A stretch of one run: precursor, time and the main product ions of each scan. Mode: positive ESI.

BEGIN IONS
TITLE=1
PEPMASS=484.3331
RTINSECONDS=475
85.102 4
89.060 5
133.087 6
177.112 4
267.271 17
268.276 6
311.294 100
312.297 25
313.300 5
351.207 7
377.219 8
481.257 4
481.350 6
482.351 4
END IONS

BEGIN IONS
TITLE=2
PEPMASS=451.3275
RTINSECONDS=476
89.060 22
109.102 11
133.086 29
138.090 5
177.110 7
178.948 7
183.177 13
222.144 7
225.951 6
227.202 14
267.275 14
311.296 100
312.299 20
410.266 5
END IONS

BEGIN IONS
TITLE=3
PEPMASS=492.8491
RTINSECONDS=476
81.074 5
87.047 5
89.059 15
131.087 3
133.087 23
170.099 4
177.117 12
227.203 3
276.113 3
297.278 4
311.254 5
311.295 100
312.299 17
484.842 3
END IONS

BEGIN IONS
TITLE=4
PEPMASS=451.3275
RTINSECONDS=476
87.045 7
89.063 18
98.985 9
133.086 58
155.099 10
177.112 11
190.121 7
227.200 22
243.156 6
265.165 13
268.276 7
311.292 100
312.298 21
313.300 6
END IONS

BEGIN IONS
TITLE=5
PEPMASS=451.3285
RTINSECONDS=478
80.056 8
87.042 10
89.060 38
96.088 7
98.985 6
133.090 12
137.134 6
171.142 12
177.110 15
194.931 7
200.156 7
311.297 100
312.298 22
451.325 8
END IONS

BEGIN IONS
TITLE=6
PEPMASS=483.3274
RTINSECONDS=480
87.042 7
89.060 11
115.110 5
284.270 6
311.293 12
312.300 10
347.311 5
361.342 6
463.386 5
480.702 9
481.114 7
481.286 6
481.351 7
483.333 100
END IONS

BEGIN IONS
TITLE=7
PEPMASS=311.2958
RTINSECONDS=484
83.086 2
85.067 2
85.105 2
88.076 2
97.064 2
124.125 1
125.101 1
139.114 1
141.163 2
151.149 1
257.193 1
270.279 1
293.289 1
311.296 100
END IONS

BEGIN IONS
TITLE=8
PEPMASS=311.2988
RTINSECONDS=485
81.071 1
85.102 2
86.015 2
88.073 1
98.909 1
129.072 1
157.805 1
190.165 1
193.123 1
223.205 2
267.229 1
271.286 1
309.320 1
311.295 100
END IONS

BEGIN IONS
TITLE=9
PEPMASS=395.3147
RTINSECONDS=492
95.047 10
119.082 6
211.110 8
288.342 7
352.178 8
352.388 8
393.221 15
393.315 23
395.310 100
END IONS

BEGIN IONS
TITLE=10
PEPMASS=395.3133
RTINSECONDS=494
163.152 63
165.164 57
171.106 63
271.147 70
273.217 63
353.299 80
393.212 87
393.319 100
END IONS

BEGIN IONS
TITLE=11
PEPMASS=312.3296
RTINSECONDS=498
82.067 8
105.073 9
123.080 7
147.087 12
177.165 9
183.207 9
185.154 11
247.247 8
269.310 15
310.202 9
310.296 5
312.325 100
END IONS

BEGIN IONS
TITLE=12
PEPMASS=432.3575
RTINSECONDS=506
97.980 5
98.984 100
116.994 5
128.112 5
191.109 20
195.005 12
197.013 10
202.168 6
210.979 5
242.106 5
301.211 5
328.868 5
365.202 7
430.387 5
END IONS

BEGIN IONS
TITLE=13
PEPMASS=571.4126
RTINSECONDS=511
81.035 16
87.046 18
115.110 18
173.150 13
175.132 13
185.137 12
214.163 11
227.200 10
231.196 8
387.364 10
503.345 10
557.464 16
569.405 100
571.411 17
END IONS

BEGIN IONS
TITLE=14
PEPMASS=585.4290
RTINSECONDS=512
117.090 9
123.122 6
199.132 6
283.266 6
320.719 7
482.507 6
538.023 6
558.017 13
564.383 6
573.587 6
582.403 60
582.903 51
583.413 23
585.435 100
END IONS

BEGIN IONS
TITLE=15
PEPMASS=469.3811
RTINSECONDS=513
97.066 8
109.100 6
133.072 6
157.103 6
162.137 6
203.176 7
246.072 5
314.289 6
331.283 6
356.211 8
466.494 25
467.334 23
467.805 6
469.386 100
END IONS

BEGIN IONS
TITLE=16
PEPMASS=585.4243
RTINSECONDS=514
87.047 22
117.092 41
170.014 23
177.115 38
227.204 100
228.205 28
436.769 20
475.995 19
558.011 41
582.398 59
582.904 42
583.372 28
583.419 25
583.908 30
END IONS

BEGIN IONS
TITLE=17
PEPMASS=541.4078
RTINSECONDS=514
84.080 11
133.085 15
142.124 12
199.133 12
203.139 15
227.209 11
256.263 11
282.281 22
283.259 20
286.023 10
301.293 11
431.273 10
538.559 15
541.416 100
END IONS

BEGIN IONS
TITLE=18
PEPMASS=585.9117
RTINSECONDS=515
109.103 16
155.098 11
171.143 11
202.121 12
227.202 100
228.203 18
255.234 11
283.263 12
349.252 11
464.330 12
558.014 24
582.838 11
582.903 20
583.432 18
END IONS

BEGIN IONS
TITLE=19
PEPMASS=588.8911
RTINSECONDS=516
89.060 15
99.082 8
117.088 10
227.202 100
228.206 13
255.230 8
311.297 8
405.377 7
456.009 6
558.019 12
585.431 9
586.056 15
586.432 7
588.888 55
END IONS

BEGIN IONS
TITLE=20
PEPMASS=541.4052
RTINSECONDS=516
87.042 5
112.041 7
134.111 5
223.058 10
257.126 7
263.242 6
282.297 27
283.263 11
283.283 18
349.240 6
375.198 5
538.439 5
538.541 9
541.411 100
END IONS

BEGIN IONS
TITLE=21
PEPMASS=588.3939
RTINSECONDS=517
87.045 20
127.102 8
175.137 22
227.202 100
244.835 7
343.130 7
476.004 9
504.544 9
557.950 8
558.011 18
585.367 9
585.914 10
586.043 24
588.387 88
END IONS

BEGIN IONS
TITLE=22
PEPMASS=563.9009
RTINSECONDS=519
133.082 16
157.121 16
163.151 20
199.176 20
227.203 100
247.244 18
255.238 18
265.251 35
283.263 68
561.326 43
561.391 17
561.495 19
561.531 19
562.329 24
END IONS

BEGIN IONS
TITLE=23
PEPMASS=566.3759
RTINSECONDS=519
95.088 8
111.118 9
117.088 8
171.134 12
193.113 9
227.201 58
228.205 12
247.247 23
265.258 21
282.277 32
283.265 30
299.306 10
310.314 15
566.376 100
END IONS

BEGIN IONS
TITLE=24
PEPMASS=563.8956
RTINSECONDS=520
95.091 22
97.101 28
135.124 16
227.201 100
247.242 28
265.249 37
282.278 35
283.268 55
309.323 21
310.304 23
561.325 100
561.394 17
561.492 14
562.323 24
END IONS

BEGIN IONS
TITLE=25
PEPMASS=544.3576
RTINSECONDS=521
89.057 11
133.087 7
147.068 9
171.139 8
183.139 8
194.155 7
227.201 52
229.205 8
275.079 9
333.188 8
339.321 9
491.473 8
542.512 8
544.356 100
END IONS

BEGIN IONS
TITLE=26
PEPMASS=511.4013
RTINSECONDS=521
121.102 10
176.024 9
183.797 7
227.198 14
248.246 7
249.151 8
256.266 12
282.281 13
493.388 9
508.383 13
508.544 13
509.326 14
509.552 15
511.397 100
END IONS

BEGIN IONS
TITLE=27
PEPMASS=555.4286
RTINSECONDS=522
83.050 6
87.045 8
88.119 10
111.064 7
137.109 8
183.175 6
185.117 7
203.165 6
227.194 8
267.271 7
518.029 7
521.461 7
553.838 9
555.427 100
END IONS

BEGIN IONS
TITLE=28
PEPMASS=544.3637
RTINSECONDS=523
79.064 8
87.045 7
133.097 11
148.076 10
186.116 12
210.048 9
260.105 9
281.137 9
291.289 7
332.072 11
406.256 13
452.850 8
525.472 16
544.361 100
END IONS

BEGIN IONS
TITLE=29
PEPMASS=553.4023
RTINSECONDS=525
125.096 4
161.132 5
227.205 8
271.215 5
282.190 5
282.286 5
296.265 6
311.292 9
550.467 6
550.625 7
551.367 6
551.633 11
551.703 10
553.405 100
END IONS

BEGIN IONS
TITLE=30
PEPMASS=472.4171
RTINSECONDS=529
161.094 43
180.985 59
194.117 43
216.174 53
238.235 49
245.131 53
267.165 53
267.978 51
387.246 45
429.368 100
430.369 47
470.395 49
470.427 59
470.458 57
END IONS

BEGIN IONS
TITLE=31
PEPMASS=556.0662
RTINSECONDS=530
81.032 13
95.087 11
111.115 12
175.130 18
233.171 11
244.167 12
275.220 9
477.392 8
499.453 7
553.405 100
553.784 8
554.312 8
554.413 49
554.473 9
END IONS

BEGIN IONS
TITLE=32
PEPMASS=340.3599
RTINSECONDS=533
150.109 8
153.158 10
161.135 10
321.313 9
322.329 5
338.346 44
340.359 100
END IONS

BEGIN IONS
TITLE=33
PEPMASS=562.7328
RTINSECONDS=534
117.093 12
175.135 9
215.148 15
281.299 8
282.279 83
283.282 14
299.307 9
302.210 8
309.328 20
310.312 100
311.312 18
559.392 16
559.470 12
560.470 8
END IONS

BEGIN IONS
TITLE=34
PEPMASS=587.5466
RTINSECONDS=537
87.045 9
117.095 9
117.871 7
133.090 8
245.937 10
286.076 7
288.212 6
378.959 6
495.994 7
558.026 15
584.578 7
585.409 10
586.045 44
587.554 100
END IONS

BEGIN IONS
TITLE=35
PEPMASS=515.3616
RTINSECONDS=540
116.994 79
138.055 79
171.137 94
185.948 79
200.127 85
205.064 71
251.048 65
259.119 65
283.257 65
389.016 74
512.460 74
513.337 76
513.495 100
513.526 88
END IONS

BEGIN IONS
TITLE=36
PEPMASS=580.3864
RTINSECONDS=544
81.029 18
117.092 29
175.134 31
200.123 20
255.233 20
298.315 38
310.314 24
325.291 20
363.281 18
496.352 18
561.487 32
564.572 22
577.529 21
580.386 100
END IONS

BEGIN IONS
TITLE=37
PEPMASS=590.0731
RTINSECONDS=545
117.094 14
135.115 7
137.111 8
173.128 7
175.135 8
310.310 21
330.139 9
417.238 8
563.378 8
587.309 11
587.546 100
588.408 12
588.556 65
590.070 26
END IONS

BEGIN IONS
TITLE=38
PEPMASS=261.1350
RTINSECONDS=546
138.104 6
175.066 14
261.134 100
END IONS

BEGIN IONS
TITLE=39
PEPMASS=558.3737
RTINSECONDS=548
87.046 30
117.090 16
124.088 64
185.114 21
190.920 17
227.205 19
233.174 19
282.279 24
325.293 18
327.218 19
555.383 25
555.542 16
556.426 30
558.378 100
END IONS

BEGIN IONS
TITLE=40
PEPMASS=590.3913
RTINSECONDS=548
115.075 6
117.093 12
189.138 9
232.170 7
250.255 9
271.172 7
310.312 17
311.287 9
587.406 9
587.548 100
588.396 13
588.489 9
588.554 50
590.396 16
END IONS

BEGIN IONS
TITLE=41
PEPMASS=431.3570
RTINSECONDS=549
98.985 100
116.990 8
124.087 6
151.076 7
165.052 9
165.092 11
167.070 16
177.090 8
208.103 5
372.105 7
385.192 6
429.284 20
429.370 12
431.355 42
END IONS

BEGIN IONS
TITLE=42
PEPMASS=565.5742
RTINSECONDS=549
175.137 4
281.297 12
282.280 81
283.283 17
299.307 17
300.312 3
309.326 17
310.311 81
311.314 19
312.316 2
327.340 17
328.338 5
562.331 2
565.568 100
END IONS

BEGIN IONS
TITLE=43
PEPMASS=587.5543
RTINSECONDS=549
117.093 12
175.136 16
214.018 5
235.156 4
246.926 4
319.166 5
349.972 5
531.361 4
558.007 8
584.445 5
585.318 8
585.402 14
586.044 15
587.548 100
END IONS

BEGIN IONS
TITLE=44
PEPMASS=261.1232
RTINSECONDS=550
136.016 63
158.075 58
179.111 49
189.088 81
259.115 100
END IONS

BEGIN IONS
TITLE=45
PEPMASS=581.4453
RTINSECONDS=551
117.094 11
185.121 7
186.129 16
282.290 13
283.244 8
297.281 18
302.202 8
310.308 7
471.362 7
561.484 12
564.577 7
579.242 9
579.550 30
581.441 100
END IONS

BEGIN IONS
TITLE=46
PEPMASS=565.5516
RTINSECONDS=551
281.294 9
282.280 85
283.281 19
299.306 22
300.310 4
309.326 19
310.312 100
311.312 25
327.341 21
562.332 2
END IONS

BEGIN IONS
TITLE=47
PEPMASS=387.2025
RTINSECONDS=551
123.115 12
237.013 12
239.107 5
282.270 8
283.157 19
339.341 8
340.402 7
341.167 8
341.198 26
369.219 7
371.226 8
385.256 27
387.199 100
END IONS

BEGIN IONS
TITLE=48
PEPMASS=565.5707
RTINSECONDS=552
117.092 2
146.114 2
281.296 21
282.279 77
283.284 19
284.288 3
299.308 15
309.327 14
310.312 100
311.314 19
327.338 22
328.343 5
563.342 2
565.566 86
END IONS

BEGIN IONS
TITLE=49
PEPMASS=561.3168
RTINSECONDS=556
117.092 8
124.087 5
166.104 5
227.201 17
282.279 100
299.303 17
309.335 10
310.310 73
327.333 13
368.306 7
477.368 5
543.504 6
559.380 83
559.486 7
END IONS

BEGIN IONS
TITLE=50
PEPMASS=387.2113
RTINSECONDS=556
123.080 27
186.890 19
203.121 28
205.884 19
240.227 19
282.066 18
339.351 21
340.360 24
341.189 60
342.201 40
368.352 19
385.186 20
385.253 100
385.292 38
END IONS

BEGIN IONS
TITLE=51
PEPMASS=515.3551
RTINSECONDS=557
98.985 8
170.917 6
227.205 6
233.179 5
265.148 4
275.115 6
413.284 4
455.135 4
467.352 4
469.314 8
471.808 5
477.296 5
513.353 5
515.354 100
END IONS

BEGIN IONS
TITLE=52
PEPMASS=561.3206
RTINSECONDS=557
87.045 13
124.089 21
281.300 8
282.281 100
283.286 9
299.305 9
310.313 95
311.319 8
327.335 14
335.301 7
518.535 8
559.377 80
559.519 11
561.316 49
END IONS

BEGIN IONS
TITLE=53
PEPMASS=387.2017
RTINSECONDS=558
218.996 6
235.161 7
338.337 6
341.177 5
342.201 7
349.967 6
371.227 5
385.218 5
385.255 24
387.200 100
END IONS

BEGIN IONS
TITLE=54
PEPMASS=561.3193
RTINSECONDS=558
109.101 6
124.087 17
142.077 7
281.296 12
282.280 87
283.298 8
299.310 7
310.309 100
311.306 7
327.334 8
515.320 8
518.530 10
536.860 7
559.380 58
END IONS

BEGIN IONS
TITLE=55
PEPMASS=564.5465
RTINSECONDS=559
281.292 9
282.281 86
283.283 21
299.313 18
300.309 7
309.331 14
310.312 100
311.315 11
327.335 16
328.338 5
518.536 7
519.536 4
561.325 17
562.320 13
END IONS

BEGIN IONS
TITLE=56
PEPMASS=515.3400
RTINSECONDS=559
89.059 40
98.984 57
99.079 59
128.152 40
144.935 34
256.270 100
267.183 37
271.154 37
283.262 43
292.820 34
495.266 40
495.368 53
512.508 54
513.339 40
END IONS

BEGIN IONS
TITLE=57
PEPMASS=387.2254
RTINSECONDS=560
105.070 33
127.035 33
149.134 28
197.075 27
206.174 24
225.047 20
338.342 18
339.344 43
341.196 53
342.208 24
385.258 100
END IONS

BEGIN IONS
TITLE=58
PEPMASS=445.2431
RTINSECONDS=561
98.992 8
149.025 9
159.118 9
165.089 8
261.261 8
291.215 9
399.235 11
400.266 15
400.360 7
425.378 9
436.162 8
443.218 8
443.336 100
445.245 93
END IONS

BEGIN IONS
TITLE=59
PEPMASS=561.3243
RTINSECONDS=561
119.090 9
122.102 8
124.088 31
125.081 9
227.203 8
282.279 100
309.352 8
310.313 70
498.471 10
515.300 24
518.491 11
518.527 19
559.382 81
561.324 85
END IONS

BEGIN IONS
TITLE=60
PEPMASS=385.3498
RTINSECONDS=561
87.049 12
97.067 16
109.067 7
123.077 8
163.105 5
213.165 6
261.261 8
295.181 10
331.264 6
336.328 6
338.337 34
355.729 10
383.289 25
385.348 100
END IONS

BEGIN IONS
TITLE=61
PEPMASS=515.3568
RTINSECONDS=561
147.117 6
245.159 6
256.275 6
267.176 7
304.214 7
311.279 8
407.041 9
409.046 6
427.237 6
450.400 6
499.453 6
512.517 8
513.516 7
515.356 100
END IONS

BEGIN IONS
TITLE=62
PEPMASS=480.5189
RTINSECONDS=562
87.043 28
98.983 100
121.106 43
124.938 32
145.086 30
259.248 41
267.174 36
282.275 95
355.213 38
395.314 34
447.371 32
457.923 45
464.482 26
465.364 70
END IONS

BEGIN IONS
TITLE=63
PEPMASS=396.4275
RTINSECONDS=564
109.056 7
125.135 8
200.203 9
210.113 11
271.208 5
337.675 9
394.221 15
394.902 7
396.422 100
END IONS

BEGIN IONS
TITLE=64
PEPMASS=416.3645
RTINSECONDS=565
80.947 4
111.119 7
119.087 10
123.079 7
149.093 7
151.076 40
152.081 9
177.089 11
191.107 33
205.127 9
226.089 5
261.134 5
373.309 5
416.365 100
END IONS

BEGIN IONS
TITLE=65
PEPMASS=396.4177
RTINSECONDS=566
78.988 53
89.063 40
109.065 40
125.094 27
144.140 100
187.067 21
309.671 31
358.193 29
379.300 32
394.213 95
END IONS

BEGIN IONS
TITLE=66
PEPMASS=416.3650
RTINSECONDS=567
97.065 6
135.077 6
149.101 6
150.069 8
151.075 96
191.106 18
205.118 11
216.136 7
230.984 6
276.237 7
341.193 9
398.332 6
414.292 13
416.361 100
END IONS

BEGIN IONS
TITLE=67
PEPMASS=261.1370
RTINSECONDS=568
189.056 60
190.110 100
230.135 73
244.176 63
259.319 73
END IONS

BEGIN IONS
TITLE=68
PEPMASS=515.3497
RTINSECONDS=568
109.103 5
166.063 7
278.805 5
284.260 5
415.032 5
470.296 6
473.306 8
474.183 6
495.411 6
497.409 6
512.512 15
513.283 5
513.467 7
515.356 100
END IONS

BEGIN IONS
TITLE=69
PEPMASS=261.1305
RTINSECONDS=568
124.091 7
134.066 5
155.139 6
261.130 100
END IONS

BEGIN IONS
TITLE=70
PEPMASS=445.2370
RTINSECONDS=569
101.071 5
107.970 6
133.089 6
195.100 6
341.198 6
354.237 9
399.047 6
399.212 6
399.243 10
427.355 4
429.081 4
442.997 4
443.333 47
445.242 100
END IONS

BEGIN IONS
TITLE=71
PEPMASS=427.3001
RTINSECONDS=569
85.099 8
109.103 11
123.117 9
131.038 10
145.100 8
163.112 10
175.126 10
186.191 12
211.098 9
299.230 11
425.266 14
425.408 8
425.509 9
427.304 100
END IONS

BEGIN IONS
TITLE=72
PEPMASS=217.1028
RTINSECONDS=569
118.033 9
141.071 14
199.124 13
217.106 100
END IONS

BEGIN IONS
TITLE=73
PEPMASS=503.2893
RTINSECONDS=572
87.048 8
130.088 15
227.125 7
316.169 6
393.310 6
411.273 7
425.331 6
443.223 7
457.280 20
458.302 7
487.276 8
501.336 23
501.390 14
503.286 100
END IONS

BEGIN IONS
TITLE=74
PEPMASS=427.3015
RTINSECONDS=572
85.101 7
121.098 7
142.942 6
165.089 22
175.106 8
199.050 9
242.290 12
259.249 8
323.217 5
359.295 14
366.197 5
368.987 7
425.473 12
427.303 100
END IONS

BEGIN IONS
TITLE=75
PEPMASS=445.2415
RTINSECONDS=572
81.071 7
135.077 5
227.137 8
255.223 8
299.151 7
304.966 7
383.219 6
387.260 7
399.246 6
442.408 6
443.249 6
443.296 31
443.333 29
445.238 100
END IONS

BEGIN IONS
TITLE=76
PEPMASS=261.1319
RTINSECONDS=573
151.131 10
223.204 6
224.083 11
259.139 8
261.131 100
END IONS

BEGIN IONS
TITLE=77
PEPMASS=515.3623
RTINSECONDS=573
98.979 87
165.095 65
180.871 68
188.891 59
256.261 92
270.248 78
283.270 68
337.215 97
447.213 89
457.275 78
471.351 100
512.371 73
512.496 68
513.378 65
END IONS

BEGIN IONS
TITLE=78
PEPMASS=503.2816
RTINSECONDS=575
138.061 6
161.133 8
197.125 5
243.174 5
325.186 6
399.237 8
440.174 8
457.267 7
458.279 6
459.286 4
482.430 5
500.332 5
501.332 15
503.282 100
END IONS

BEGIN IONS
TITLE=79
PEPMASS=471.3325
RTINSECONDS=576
84.082 4
87.055 5
123.118 5
154.059 4
170.092 4
213.184 3
342.290 8
373.178 5
402.086 6
468.310 5
468.361 5
469.203 5
469.338 10
471.329 100
END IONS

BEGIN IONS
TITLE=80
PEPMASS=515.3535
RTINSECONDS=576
228.227 4
230.223 5
253.020 6
284.271 5
348.254 5
468.315 7
469.316 5
471.322 5
474.326 6
512.507 10
513.332 14
513.390 5
513.500 9
515.354 100
END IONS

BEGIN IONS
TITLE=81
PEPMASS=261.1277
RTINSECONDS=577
147.081 9
221.156 13
234.194 8
241.887 5
261.132 100
END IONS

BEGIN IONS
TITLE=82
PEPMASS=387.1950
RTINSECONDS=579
129.054 8
133.096 13
214.085 11
215.182 8
298.180 8
340.350 10
341.193 17
342.200 6
368.271 7
385.259 100
385.294 20
END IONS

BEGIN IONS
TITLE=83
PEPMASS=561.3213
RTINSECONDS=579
82.999 6
124.082 8
175.136 6
201.132 5
281.300 6
282.281 12
310.312 15
384.258 4
399.250 8
457.277 10
515.329 5
559.379 64
559.512 9
561.324 100
END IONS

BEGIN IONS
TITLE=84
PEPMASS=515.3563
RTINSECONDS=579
168.097 7
169.082 5
205.113 7
246.808 6
262.217 7
283.167 7
371.179 8
383.206 9
456.294 8
512.402 6
512.507 9
513.262 8
513.508 12
515.354 100
END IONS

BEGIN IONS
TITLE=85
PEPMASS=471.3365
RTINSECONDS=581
230.047 67
246.119 74
255.180 91
287.051 45
379.285 40
405.170 52
427.006 81
434.314 69
468.332 43
469.307 100
469.395 40
469.474 64
END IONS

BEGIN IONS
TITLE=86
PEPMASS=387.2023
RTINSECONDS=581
123.048 8
225.107 8
274.150 5
275.846 5
299.154 4
327.256 5
339.350 10
341.194 4
342.177 5
368.346 4
384.286 5
385.258 46
385.291 18
387.200 100
END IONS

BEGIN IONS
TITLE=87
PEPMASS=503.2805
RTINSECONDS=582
118.089 11
123.081 10
246.038 7
261.224 8
325.270 7
368.221 9
422.383 6
443.306 8
457.278 25
500.413 7
501.300 23
501.330 14
501.382 9
503.286 100
END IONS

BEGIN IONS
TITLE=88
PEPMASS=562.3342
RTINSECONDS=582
282.281 37
283.268 9
299.311 13
309.325 11
310.313 34
311.319 8
559.325 9
559.382 100
559.513 32
559.866 8
560.347 10
560.394 24
560.524 13
562.331 29
END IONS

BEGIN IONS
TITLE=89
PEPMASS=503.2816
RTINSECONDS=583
118.091 9
181.792 16
219.052 5
232.140 13
302.174 9
324.327 7
457.289 9
494.360 7
500.458 10
501.237 5
501.345 25
501.386 7
501.449 6
503.289 100
END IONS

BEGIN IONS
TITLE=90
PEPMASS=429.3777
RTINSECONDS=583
90.976 7
93.067 7
149.102 9
159.117 8
165.091 41
165.163 7
191.108 8
204.114 7
219.154 7
367.106 7
382.242 8
427.302 100
427.359 8
429.372 62
END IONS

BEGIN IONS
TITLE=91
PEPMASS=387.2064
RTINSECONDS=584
80.948 3
82.943 3
134.928 4
241.236 4
283.150 6
295.227 3
322.340 3
341.189 9
342.211 3
370.342 4
381.902 4
385.255 12
385.286 15
387.202 100
END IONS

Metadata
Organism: Homo sapiens
Mass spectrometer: maXis impact HD
Extract: 90% ethanol-water
Method: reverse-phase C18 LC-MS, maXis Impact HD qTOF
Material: stool (fecal swab)
Dataset: American Gut Phase 1 - Metabolomics
Accession: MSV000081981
